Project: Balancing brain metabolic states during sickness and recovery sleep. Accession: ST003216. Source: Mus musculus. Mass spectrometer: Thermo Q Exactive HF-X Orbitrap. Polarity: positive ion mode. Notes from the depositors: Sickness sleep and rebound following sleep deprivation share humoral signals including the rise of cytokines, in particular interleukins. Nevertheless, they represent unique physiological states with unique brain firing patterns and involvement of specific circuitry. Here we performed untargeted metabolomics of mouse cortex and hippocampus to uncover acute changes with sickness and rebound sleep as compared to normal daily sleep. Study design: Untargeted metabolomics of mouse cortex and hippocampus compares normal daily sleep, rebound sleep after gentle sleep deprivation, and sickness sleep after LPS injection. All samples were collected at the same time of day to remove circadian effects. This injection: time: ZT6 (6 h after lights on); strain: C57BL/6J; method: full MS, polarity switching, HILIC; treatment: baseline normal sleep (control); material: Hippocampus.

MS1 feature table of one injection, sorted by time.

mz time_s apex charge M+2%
176.9907 765 8.2e5 - -
133.0971 765 5.8e5 - -
116.0705 766 5.6e5 - -
176.9672 767 1.1e6 - -
212.1025 767 3.3e5 - -
176.9538 770 4.6e5 - -
123.5942 772 5.1e5 - -
513.0559 773 2.5e5 - -
176.9902 774 9.0e5 - -
119.0855 774 3.1e5 - -
84.0808 774 2.6e5 - -
144.1019 775 2.2e6 1 -
137.0709 775 2.0e6 - -
72.0807 777 5.4e5 - -
176.9905 778 8.3e5 - -
352.9226 778 6.0e5 - -
212.0893 778 4.7e5 - -
193.9933 778 3.7e5 - -
176.9669 779 1.1e6 - -
352.9222 779 5.5e5 - -
212.0893 779 4.3e5 - -
98.9841 781 1.8e6 - -
255.0973 781 3.2e5 - -
137.0709 782 4.9e6 1 -
135.1015 782 3.3e6 - -
712.8481 783 2.8e5 - -
280.1620 784 3.8e5 - -
336.9146 785 4.3e5 - -
212.1213 785 2.4e5 - -
193.9763 786 3.2e5 - -
176.9526 787 8.6e5 - -
212.0704 787 3.5e5 - -
352.8818 787 3.2e5 - -
132.1019 788 2.3e6 - -
98.9841 789 1.6e6 - -
135.1015 791 3.2e6 - -
122.0811 791 3.0e6 - -
176.9919 791 2.5e5 - -
132.1019 793 2.1e6 - -
86.0600 793 1.3e6 - -
